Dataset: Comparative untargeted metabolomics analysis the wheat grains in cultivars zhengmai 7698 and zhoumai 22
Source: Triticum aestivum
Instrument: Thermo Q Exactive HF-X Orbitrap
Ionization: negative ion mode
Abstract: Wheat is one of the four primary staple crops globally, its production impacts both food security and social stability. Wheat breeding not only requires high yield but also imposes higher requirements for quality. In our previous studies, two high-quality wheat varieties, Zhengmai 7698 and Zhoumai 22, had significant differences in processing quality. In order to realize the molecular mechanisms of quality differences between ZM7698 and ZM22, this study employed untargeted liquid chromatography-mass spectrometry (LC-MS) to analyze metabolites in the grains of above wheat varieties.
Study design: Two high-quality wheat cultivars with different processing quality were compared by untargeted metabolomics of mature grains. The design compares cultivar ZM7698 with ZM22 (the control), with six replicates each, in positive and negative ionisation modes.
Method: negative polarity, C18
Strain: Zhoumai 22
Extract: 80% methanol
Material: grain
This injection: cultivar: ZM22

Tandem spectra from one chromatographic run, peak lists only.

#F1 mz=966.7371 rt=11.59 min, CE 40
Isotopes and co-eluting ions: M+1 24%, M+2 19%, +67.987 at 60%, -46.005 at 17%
strong (>30%): 215.1817
medium (5-30%): 283.2303 296.9345 300.9880 312.7806 469.4749 815.2905 815.6375

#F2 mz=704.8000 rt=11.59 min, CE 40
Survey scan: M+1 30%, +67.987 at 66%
strong (>30%): 300.9853
medium (5-30%): 106.9570 219.2148 221.1546 226.1375

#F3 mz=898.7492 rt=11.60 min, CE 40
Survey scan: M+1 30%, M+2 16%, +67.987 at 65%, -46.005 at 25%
strong (>30%): 215.1039
medium (5-30%): 77.9128 286.8275 300.9827

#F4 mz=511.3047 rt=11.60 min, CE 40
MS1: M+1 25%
strong (>30%): 146.9605 174.9552 283.2643 306.9153 511.3050
medium (5-30%): 78.9585 148.9671 152.9972 176.9617 300.9810 304.9157 312.9067 494.6016
weak (<5%): 374.9089

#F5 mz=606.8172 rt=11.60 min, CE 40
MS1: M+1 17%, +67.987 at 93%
strong (>30%): 300.9894
medium (5-30%): 78.0812 80.0111 190.9784 227.8619 408.8821 415.0752

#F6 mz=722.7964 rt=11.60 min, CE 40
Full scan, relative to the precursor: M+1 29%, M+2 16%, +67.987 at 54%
strong (>30%): 300.9673 301.0097 711.2546 711.3761
medium (5-30%): 108.0166 137.9807 476.0353 714.6218

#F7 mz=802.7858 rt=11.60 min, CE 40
strong (>30%): 255.2333 279.2331
medium (5-30%): 78.9585 84.9324 161.1431 219.0025 300.9788 301.0130 742.5511 769.5355

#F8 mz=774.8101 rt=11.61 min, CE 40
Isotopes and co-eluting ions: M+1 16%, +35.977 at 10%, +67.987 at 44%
strong (>30%): 300.9927
medium (5-30%): 57.0301 88.0849 154.9326 168.1652 711.6965 720.4302

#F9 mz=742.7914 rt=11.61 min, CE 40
strong (>30%): 255.2332 279.2330
medium (5-30%): 78.9580 152.9965 281.2493 300.9839 710.9333
weak (<5%): 59.0131 280.2395 346.8474 364.8516 474.1602 480.3126 710.8162

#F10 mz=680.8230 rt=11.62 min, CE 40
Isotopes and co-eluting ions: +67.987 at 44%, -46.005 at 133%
strong (>30%): 218.0052
medium (5-30%): 72.0722 135.9632 219.9418 300.9750 374.1021

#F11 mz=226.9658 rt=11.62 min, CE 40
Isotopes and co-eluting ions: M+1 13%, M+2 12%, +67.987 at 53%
strong (>30%): 130.9827 158.9778
medium (5-30%): 86.9926 102.9876 114.9876 214.8569
weak (<5%): 70.9982 110.9757 142.9928 144.9991 162.9995 178.9941 206.9896

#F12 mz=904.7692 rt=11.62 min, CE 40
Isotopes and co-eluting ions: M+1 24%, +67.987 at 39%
strong (>30%): 300.9959 710.5382
medium (5-30%): 392.2314 530.0963 710.6719 825.1350

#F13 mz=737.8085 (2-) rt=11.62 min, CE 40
strong (>30%): 279.2330 280.2361
medium (5-30%): 152.9950 277.2170 278.2203 300.9896 710.8529
weak (<5%): 270.4034 693.1083 884.2864

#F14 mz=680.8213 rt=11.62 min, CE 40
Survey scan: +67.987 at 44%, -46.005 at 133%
strong (>30%): 300.9760
medium (5-30%): 78.0471 158.1662 163.8678 211.8295 301.0177 331.9125 354.3416

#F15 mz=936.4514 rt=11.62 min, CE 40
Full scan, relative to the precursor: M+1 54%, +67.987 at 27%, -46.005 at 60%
strong (>30%): 221.7443 294.7008 300.9877 824.8611
medium (5-30%): 121.8689 173.8450 375.9176 396.4541 564.7952

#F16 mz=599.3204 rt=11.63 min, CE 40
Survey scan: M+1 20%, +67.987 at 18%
strong (>30%): 78.9585 152.9971 283.2677 300.9687 599.3225
medium (5-30%): 56.0377 241.0140 301.0112

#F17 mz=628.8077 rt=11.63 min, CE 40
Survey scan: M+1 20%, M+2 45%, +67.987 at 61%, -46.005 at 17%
strong (>30%): 217.1836
medium (5-30%): 75.9576 85.8705 140.1128 223.8068 300.9962 383.1252 506.6988

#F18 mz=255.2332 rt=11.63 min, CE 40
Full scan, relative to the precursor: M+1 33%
strong (>30%): 255.2329
medium (5-30%): 214.9934
weak (<5%): 92.9956 125.0004 180.9229 223.0301 235.0019

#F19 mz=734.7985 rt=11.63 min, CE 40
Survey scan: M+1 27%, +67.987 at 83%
strong (>30%): 300.9937
medium (5-30%): 107.9812 112.1166 154.9462 528.7525 654.3995 710.4175 710.5374

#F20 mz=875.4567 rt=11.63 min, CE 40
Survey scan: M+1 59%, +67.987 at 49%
strong (>30%): 300.9753 301.0087 308.2214 328.9984 394.7422 683.7170

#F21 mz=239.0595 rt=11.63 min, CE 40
strong (>30%): 223.0280
medium (5-30%): 74.9901 91.0211 102.9567 215.1498
weak (<5%): 149.0100 158.9267 178.9958 190.9953 198.9839 199.0025 206.9986 219.0103

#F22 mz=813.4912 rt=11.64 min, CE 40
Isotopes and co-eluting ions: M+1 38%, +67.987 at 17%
strong (>30%): 279.2364 300.9700 301.0115 711.3629
medium (5-30%): 111.8896 320.7244 535.6750

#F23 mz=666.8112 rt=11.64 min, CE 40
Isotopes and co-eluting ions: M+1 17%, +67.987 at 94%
strong (>30%): 300.9925
medium (5-30%): 55.8648 62.4972 62.5001 104.2171 241.3428

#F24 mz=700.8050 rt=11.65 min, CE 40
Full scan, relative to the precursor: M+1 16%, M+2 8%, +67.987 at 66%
strong (>30%): 146.9600 174.9557 300.9892 304.9178
medium (5-30%): 51.0029 434.8780 474.4186 564.8362

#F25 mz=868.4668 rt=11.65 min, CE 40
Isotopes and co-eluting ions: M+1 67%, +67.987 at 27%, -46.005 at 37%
strong (>30%): 119.8636 276.8895 300.9836 404.4435

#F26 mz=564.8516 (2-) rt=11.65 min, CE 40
strong (>30%): 146.9603 174.9555 304.9142 434.8722
weak (<5%): 118.9653 496.8647

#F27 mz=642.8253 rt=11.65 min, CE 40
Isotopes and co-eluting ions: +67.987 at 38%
strong (>30%): 300.9702 301.0138 579.8822
medium (5-30%): 333.1125

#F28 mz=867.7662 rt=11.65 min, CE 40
strong (>30%): 300.9761 301.0175
medium (5-30%): 172.2158 711.3886

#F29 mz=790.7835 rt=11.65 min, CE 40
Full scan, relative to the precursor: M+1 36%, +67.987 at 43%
strong (>30%): 216.0032 216.0293 301.0013
medium (5-30%): 114.9935 225.7827

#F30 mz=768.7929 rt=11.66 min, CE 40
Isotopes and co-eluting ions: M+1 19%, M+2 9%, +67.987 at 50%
strong (>30%): 300.9759 301.0175 710.4891
medium (5-30%): 93.9320 174.9566 304.9178

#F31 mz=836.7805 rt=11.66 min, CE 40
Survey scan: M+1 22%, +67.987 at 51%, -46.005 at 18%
strong (>30%): 214.0270 214.0529 300.9951
medium (5-30%): 78.9584 84.9089 90.9656 462.5616 486.9715

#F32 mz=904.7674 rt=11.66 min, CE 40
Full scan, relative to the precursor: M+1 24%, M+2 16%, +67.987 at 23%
strong (>30%): 300.9853 710.2526
medium (5-30%): 66.9316 66.9523 224.2815 518.8517 687.5317 709.1138 873.7645

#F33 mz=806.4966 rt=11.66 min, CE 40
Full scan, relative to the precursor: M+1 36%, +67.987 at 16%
strong (>30%): 152.9958 279.2346 300.9813
medium (5-30%): 352.0335 383.1516 669.4639

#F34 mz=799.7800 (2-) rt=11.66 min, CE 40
strong (>30%): 215.3676
medium (5-30%): 129.2913 148.1614 183.6814 215.3933 297.7214 300.9718 301.0121 351.6897 387.3247 618.6051 654.7184 834.1459

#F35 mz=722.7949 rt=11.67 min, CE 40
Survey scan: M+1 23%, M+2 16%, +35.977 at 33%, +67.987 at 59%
strong (>30%): 300.9781 712.1630
medium (5-30%): 339.9669 491.2335 515.9391 659.8405

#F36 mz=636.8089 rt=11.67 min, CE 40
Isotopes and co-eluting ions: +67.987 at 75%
strong (>30%): 300.9896
medium (5-30%): 119.9021 174.9573 622.7600

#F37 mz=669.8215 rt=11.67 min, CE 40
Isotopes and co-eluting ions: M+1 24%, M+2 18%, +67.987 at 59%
strong (>30%): 162.1486 279.2752 300.9749 301.0124 500.0096

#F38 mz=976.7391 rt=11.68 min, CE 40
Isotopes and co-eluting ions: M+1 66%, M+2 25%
strong (>30%): 255.2325 279.2328 976.7389
medium (5-30%): 78.9578 300.9960 709.6192
weak (<5%): 78.8937 100.9603 141.0066 152.9963 206.7570 370.2981

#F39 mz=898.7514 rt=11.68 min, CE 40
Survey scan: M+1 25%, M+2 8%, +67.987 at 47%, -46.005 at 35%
strong (>30%): 63.0396 96.0673 300.9924 301.2593 421.9538 644.8823

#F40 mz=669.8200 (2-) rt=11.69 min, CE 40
strong (>30%): 300.9909 709.4335
medium (5-30%): 102.9925 125.7068 134.0191 152.9948 155.9133 159.3348 174.9554 211.8690 237.8082 321.8387 635.6955 867.6812

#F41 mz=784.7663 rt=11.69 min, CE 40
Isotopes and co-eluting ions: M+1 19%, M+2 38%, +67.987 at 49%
strong (>30%): 301.0042 710.2442
medium (5-30%): 90.8985 302.0717 593.3270 596.5974

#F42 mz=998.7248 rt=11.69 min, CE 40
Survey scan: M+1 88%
strong (>30%): 277.2210 279.2370 300.9665 301.0076 709.5529 998.7269
medium (5-30%): 78.9578 229.8181 280.0016 709.4232

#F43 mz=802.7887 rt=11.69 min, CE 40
strong (>30%): 255.2332 279.2332 300.9830
medium (5-30%): 78.9585 100.0393 117.1445 122.1204 709.5629 742.5519

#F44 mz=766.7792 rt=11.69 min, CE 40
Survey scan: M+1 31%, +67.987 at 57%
strong (>30%): 221.7580 279.2351 300.9818
medium (5-30%): 79.0794 361.3935 371.8043 374.9588 465.9447 536.1996 648.8884 679.7508

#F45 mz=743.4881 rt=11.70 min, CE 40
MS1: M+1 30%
strong (>30%): 78.9585 255.2332 277.2164 279.2328 280.2410 300.9880
medium (5-30%): 99.9257 152.9959 256.2386 280.2106 316.8011 503.5462 711.6107 743.4977

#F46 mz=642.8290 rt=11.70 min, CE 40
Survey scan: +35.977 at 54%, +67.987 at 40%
strong (>30%): 220.1268 220.1476 300.9886
medium (5-30%): 220.1677 248.2939 340.9049 498.9821 572.3441

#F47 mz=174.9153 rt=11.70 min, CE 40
strong (>30%): 146.9602
medium (5-30%): 118.9651
weak (<5%): 160.9760

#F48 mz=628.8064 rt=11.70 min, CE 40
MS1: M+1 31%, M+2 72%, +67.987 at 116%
strong (>30%): 300.9825
medium (5-30%): 85.0462 118.1046 120.9232 125.1469 243.2107 345.0794

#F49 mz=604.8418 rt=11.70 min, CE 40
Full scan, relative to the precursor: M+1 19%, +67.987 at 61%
strong (>30%): 215.9464
medium (5-30%): 87.9916 300.9676 301.0037 424.2823

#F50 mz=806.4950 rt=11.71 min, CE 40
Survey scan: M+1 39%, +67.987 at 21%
strong (>30%): 300.9752 301.0173 711.4313
medium (5-30%): 78.9588 159.1777 185.9665 325.8095 743.9493

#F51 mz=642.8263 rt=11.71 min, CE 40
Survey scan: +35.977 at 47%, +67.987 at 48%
strong (>30%): 300.9725 301.0156
medium (5-30%): 68.0339 69.0924 437.3885 611.3767 623.6835

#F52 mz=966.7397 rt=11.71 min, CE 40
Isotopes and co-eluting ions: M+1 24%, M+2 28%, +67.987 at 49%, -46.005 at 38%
strong (>30%): 221.7543 300.9918
medium (5-30%): 108.0937 125.8727 159.0980 208.2627 300.9364 301.0467

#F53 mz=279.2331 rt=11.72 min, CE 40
strong (>30%): 120.9611 146.9603 148.9566 250.9200 279.2331
medium (5-30%): 118.9652 136.9312 164.9266 174.9554 194.9290 214.1930 222.9249
weak (<5%): 92.9669 104.9599

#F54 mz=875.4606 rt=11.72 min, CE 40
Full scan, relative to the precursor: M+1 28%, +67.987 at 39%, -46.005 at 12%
strong (>30%): 61.0252 89.0942 150.0880 180.9210 243.9867 300.9986 328.9964 836.8065 840.2253

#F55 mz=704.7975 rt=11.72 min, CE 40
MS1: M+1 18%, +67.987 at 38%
strong (>30%): 214.0392 221.9583 300.9678 301.0098 669.1687

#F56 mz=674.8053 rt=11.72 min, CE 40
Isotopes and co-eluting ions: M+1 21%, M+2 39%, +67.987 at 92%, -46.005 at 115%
strong (>30%): 163.1548 300.9684 301.0120 467.9655 541.3901
medium (5-30%): 126.9492 228.9045 240.7928 275.0985

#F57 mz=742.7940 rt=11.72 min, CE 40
strong (>30%): 255.2334 279.2329
medium (5-30%): 78.9579 152.9962 221.7537 280.2397 281.2498 300.9960
weak (<5%): 54.9593 279.2006 336.8786 431.8046 438.3297 452.9912

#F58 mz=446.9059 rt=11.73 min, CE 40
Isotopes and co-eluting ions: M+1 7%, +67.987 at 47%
strong (>30%): 146.9602 174.9554 242.9436
medium (5-30%): 301.0117 310.9341
weak (<5%): 118.9664 136.9105 164.9280 174.9307 300.9682 310.8631

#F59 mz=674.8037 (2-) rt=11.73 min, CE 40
strong (>30%): 214.6360
medium (5-30%): 102.3526 174.9548 227.7415 278.9153 301.0094 342.3572 538.8328

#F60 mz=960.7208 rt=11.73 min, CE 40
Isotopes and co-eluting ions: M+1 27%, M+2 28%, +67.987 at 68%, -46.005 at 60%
strong (>30%): 301.0007
medium (5-30%): 113.8797 184.0322 219.1667 282.8894 312.1725 412.4532 710.2943

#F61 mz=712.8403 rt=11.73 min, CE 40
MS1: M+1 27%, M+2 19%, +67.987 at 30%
strong (>30%): 300.9659 301.0078 710.5034
medium (5-30%): 55.9684 221.2408 268.9640 280.2401 395.2768 651.8074

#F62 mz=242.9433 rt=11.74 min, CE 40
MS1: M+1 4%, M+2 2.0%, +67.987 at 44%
strong (>30%): 146.9601 174.9552
medium (5-30%): 118.9650
weak (<5%): 160.9761

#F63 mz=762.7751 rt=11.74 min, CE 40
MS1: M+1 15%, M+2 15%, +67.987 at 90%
strong (>30%): 146.9617 174.9572 300.9907 345.3550 348.7553

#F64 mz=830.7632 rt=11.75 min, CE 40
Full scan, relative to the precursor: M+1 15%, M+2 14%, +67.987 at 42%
strong (>30%): 215.2515 300.9786
medium (5-30%): 281.2520 493.5809

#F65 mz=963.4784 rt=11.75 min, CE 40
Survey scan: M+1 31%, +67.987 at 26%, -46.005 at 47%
strong (>30%): 300.9665 301.0081 711.5513
medium (5-30%): 154.9356 166.0752 233.2585 374.2883 518.0105 711.4095

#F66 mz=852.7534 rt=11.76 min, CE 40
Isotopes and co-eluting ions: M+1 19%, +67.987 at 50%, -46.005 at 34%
strong (>30%): 300.9664 301.0118 709.7573
medium (5-30%): 334.9207

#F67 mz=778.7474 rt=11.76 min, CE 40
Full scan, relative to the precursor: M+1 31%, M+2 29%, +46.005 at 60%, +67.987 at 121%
strong (>30%): 215.7326
medium (5-30%): 62.4052 68.5468 78.9584 79.7851 87.3139 183.5000 301.0085 557.5328

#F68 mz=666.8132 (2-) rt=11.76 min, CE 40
strong (>30%): 92.2300 103.5723 137.7983 184.0395 221.7244 221.7453 300.9772 793.7052

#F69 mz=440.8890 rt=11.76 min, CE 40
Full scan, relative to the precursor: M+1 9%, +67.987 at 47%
strong (>30%): 146.9603 174.9554 304.9142
medium (5-30%): 118.9651
weak (<5%): 300.9681 301.0117

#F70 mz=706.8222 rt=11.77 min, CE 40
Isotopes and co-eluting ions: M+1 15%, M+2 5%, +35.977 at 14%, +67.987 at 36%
strong (>30%): 146.9613 174.9572 300.9928 304.9156 434.8768
medium (5-30%): 312.0700

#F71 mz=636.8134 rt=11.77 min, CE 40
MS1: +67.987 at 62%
strong (>30%): 300.9872
medium (5-30%): 146.9623 174.9568 454.2041

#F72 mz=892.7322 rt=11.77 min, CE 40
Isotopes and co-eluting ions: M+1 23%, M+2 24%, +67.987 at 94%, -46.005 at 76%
strong (>30%): 300.9661 301.0076 710.0298
medium (5-30%): 93.1051 569.4999 667.2554

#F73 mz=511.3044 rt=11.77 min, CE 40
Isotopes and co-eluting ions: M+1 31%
strong (>30%): 146.9602 152.9950 174.9553 213.9223 283.2643 306.9161 511.3046
medium (5-30%): 78.9587 166.9251 176.9617 300.9811 304.9134 312.9073 442.8688

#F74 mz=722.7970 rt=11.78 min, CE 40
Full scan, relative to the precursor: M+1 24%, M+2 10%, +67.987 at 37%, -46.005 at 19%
strong (>30%): 300.9845
medium (5-30%): 339.1269 380.9619 384.1916

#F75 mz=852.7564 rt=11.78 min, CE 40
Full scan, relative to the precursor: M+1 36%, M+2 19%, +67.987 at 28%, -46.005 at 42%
strong (>30%): 300.9945
medium (5-30%): 131.9894 398.9837 499.7632 640.3715 699.5928 710.8508

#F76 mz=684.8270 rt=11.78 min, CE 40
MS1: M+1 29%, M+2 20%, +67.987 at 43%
strong (>30%): 214.3486
medium (5-30%): 51.5442 62.4296 83.9875 100.6919 159.2610 214.3239 300.9993 401.2730

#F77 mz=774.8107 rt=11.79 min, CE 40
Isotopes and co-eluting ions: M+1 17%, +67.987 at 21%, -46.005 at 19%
strong (>30%): 213.8257 213.8522 300.9979
medium (5-30%): 91.9321 212.0226 342.4042 507.0663

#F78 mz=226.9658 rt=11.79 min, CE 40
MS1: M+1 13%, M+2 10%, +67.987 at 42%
strong (>30%): 130.9827 158.9778
medium (5-30%): 86.9926 102.9878 110.9748 114.9877 142.9940 215.8620 215.8891
weak (<5%): 70.9983 92.9953 162.9993 178.9931 206.9887

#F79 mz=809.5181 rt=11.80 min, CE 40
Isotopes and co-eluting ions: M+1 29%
strong (>30%): 300.9899
medium (5-30%): 255.2351 516.5021 560.4072 710.1843 710.3308 741.6719 782.4283

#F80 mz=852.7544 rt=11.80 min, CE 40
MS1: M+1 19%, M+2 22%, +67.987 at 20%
strong (>30%): 213.4936 213.5197
medium (5-30%): 61.0372 62.4614 62.4642 84.8208 91.4864 107.5752 136.8203 178.3645 232.4345 300.9763

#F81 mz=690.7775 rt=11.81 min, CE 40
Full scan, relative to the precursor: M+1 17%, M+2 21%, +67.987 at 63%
strong (>30%): 62.5328 300.9822
medium (5-30%): 62.2631 62.5362 62.6219 106.9750 127.6898 130.7180 232.0085 235.6400 239.6532

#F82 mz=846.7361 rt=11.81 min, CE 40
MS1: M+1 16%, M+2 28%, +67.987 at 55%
strong (>30%): 301.0040
medium (5-30%): 275.1956 323.1852 433.1936 468.9376

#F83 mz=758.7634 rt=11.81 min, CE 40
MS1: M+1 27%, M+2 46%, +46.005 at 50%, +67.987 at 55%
strong (>30%): 300.9790
medium (5-30%): 55.0333 58.0867 116.1568 711.2602

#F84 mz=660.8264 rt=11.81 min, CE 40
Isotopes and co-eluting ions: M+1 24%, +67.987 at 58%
strong (>30%): 300.9745 301.0164
medium (5-30%): 115.9245 233.2409 301.9939

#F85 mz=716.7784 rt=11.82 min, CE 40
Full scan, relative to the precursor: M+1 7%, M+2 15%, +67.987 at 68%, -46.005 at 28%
strong (>30%): 213.9529 213.9791
medium (5-30%): 132.1427 174.9569 198.8793 300.9722 301.0119 406.6681

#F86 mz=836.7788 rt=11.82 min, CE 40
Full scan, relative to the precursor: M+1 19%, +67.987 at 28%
strong (>30%): 213.8399
medium (5-30%): 76.9771 300.9891 331.2349

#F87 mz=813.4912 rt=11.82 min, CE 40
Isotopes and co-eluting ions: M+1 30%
strong (>30%): 301.0018
medium (5-30%): 227.7393 235.8509 279.2343 390.9196 776.6245

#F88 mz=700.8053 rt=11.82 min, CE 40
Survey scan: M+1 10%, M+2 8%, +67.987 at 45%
strong (>30%): 146.9618 174.9551 216.0177 304.9179
medium (5-30%): 155.8567 220.1841 300.9716 301.0077 434.8764 564.8362

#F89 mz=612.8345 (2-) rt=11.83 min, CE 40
strong (>30%): 216.6149
medium (5-30%): 100.7826 110.5870 134.9674 209.6822 278.9145 300.9887 408.8701

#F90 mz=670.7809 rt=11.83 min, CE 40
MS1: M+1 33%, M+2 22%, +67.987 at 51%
strong (>30%): 301.0019
medium (5-30%): 105.9886 175.8087 262.3071 480.2758

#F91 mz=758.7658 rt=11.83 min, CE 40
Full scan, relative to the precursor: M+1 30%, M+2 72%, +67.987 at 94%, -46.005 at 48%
strong (>30%): 300.9785 709.8456
medium (5-30%): 95.0735 112.0472 222.2251 362.6983 367.4017 572.5916
